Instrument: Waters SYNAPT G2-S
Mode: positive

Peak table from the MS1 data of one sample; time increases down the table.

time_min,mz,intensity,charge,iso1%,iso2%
9.24,186.039,6.6e2,-,-,-
9.24,354.137,5.5e2,-,-,-
9.26,284.088,8.1e2,-,-,-
9.26,459.475,8.0e2,-,-,-
9.27,192.050,9.7e2,-,-,-
9.27,230.077,7.8e2,-,-,-
9.29,834.239,2.2e3,-,-,-
9.29,337.172,1.2e3,-,-,-
9.31,206.045,1.4e3,-,-,-
9.31,328.123,9.3e2,-,-,-
9.31,724.341,5.9e2,-,-,-
9.32,255.133,2.2e3,1,17,-
9.32,761.221,1.3e3,-,-,-
9.32,515.537,9.3e2,-,-,-
9.32,612.181,7.9e2,-,-,-
9.32,638.301,6.6e2,-,-,-
9.32,154.086,5.8e2,-,-,-
9.32,384.071,5.3e2,-,-,-
9.34,236.149,1.7e3,-,-,-
9.34,545.111,1.2e3,-,-,-
9.34,365.105,9.3e2,-,-,-
9.34,408.052,8.9e2,-,-,-
9.34,273.146,7.7e2,-,-,-
9.34,294.173,6.3e2,-,-,-
9.34,381.079,5.6e2,-,-,-
9.34,301.085,5.2e2,-,-,-
9.36,410.165,2.9e3,1,27,-
9.36,364.063,2.8e3,1,15,-
9.36,260.088,2.4e3,-,-,-
9.36,180.102,2.4e3,1,17,-
9.36,239.139,2.2e3,1,16,-
9.36,284.331,1.5e3,-,-,-
9.36,210.112,1.2e3,-,-,-
9.36,533.220,1.0e3,-,-,-
9.36,248.113,9.7e2,-,-,-
9.36,262.129,9.7e2,-,-,-
9.36,358.135,9.2e2,-,-,-
9.36,114.066,8.6e2,-,-,-
9.36,189.086,8.1e2,-,-,-
9.36,426.063,7.8e2,-,-,-
9.36,247.105,7.4e2,-,-,-
9.36,240.232,6.3e2,-,-,-
9.36,182.190,5.2e2,-,-,-
9.36,536.162,5.2e2,-,-,-
9.38,203.150,2.9e3,-,-,-
9.38,252.144,2.6e3,-,-,-
9.38,514.533,2.2e3,-,-,-
9.38,126.055,2.1e3,1,10,-
9.38,267.134,2.0e3,-,-,-
9.38,268.165,1.4e3,-,-,-
9.38,275.160,1.3e3,-,-,-
9.38,443.165,1.2e3,-,-,-
9.38,310.135,1.1e3,-,-,-
9.38,313.139,1.0e3,-,-,-
9.38,290.146,9.2e2,-,-,-
9.38,792.670,8.7e2,-,-,-
9.38,810.372,7.8e2,1,36,-
9.38,543.131,7.7e2,-,-,-
9.38,245.056,7.6e2,-,-,-
9.38,293.170,6.6e2,-,-,-
9.38,144.102,6.6e2,-,-,-
9.38,242.077,6.3e2,-,-,-
9.38,263.081,5.8e2,-,-,-
9.39,189.135,1.5e3,-,-,-
9.39,283.129,1.4e3,-,-,-
9.39,138.055,1.4e3,-,-,-
9.39,399.161,1.1e3,-,-,-
9.39,527.157,9.2e2,-,-,-
9.39,385.145,7.9e2,-,-,-
9.39,315.082,7.7e2,-,-,-
9.39,408.163,7.3e2,-,-,-
9.39,299.110,7.2e2,-,-,-
9.39,773.342,7.1e2,-,-,-
9.39,256.081,6.8e2,-,-,-
9.39,764.637,6.7e2,-,-,-
9.39,362.013,6.7e2,-,-,-
9.39,331.148,6.5e2,-,-,-
9.39,421.084,6.4e2,-,-,-
9.39,487.157,5.9e2,-,-,-
9.39,401.120,5.7e2,-,-,-
9.41,287.134,2.9e3,-,-,-
9.41,458.471,2.3e3,-,-,-
9.41,319.124,1.8e3,-,-,-
9.41,346.040,1.4e3,-,-,-
9.41,273.118,9.3e2,-,-,-
9.41,295.094,9.2e2,-,-,-
9.41,204.086,8.9e2,-,-,-
9.41,256.118,7.9e2,-,-,-
9.41,116.070,7.2e2,-,-,-
9.41,436.085,6.1e2,-,-,-
9.41,459.196,5.7e2,-,-,-
9.44,347.156,2.8e3,1,20,16
9.44,262.103,2.1e3,-,-,-
9.44,237.090,8.4e2,-,-,-
9.44,170.081,8.3e2,-,-,-
9.44,301.115,8.1e2,-,-,-
9.44,198.076,6.0e2,-,-,-
9.44,367.171,5.8e2,-,-,-
9.44,276.118,5.5e2,-,-,-
9.44,266.077,5.4e2,-,-,-
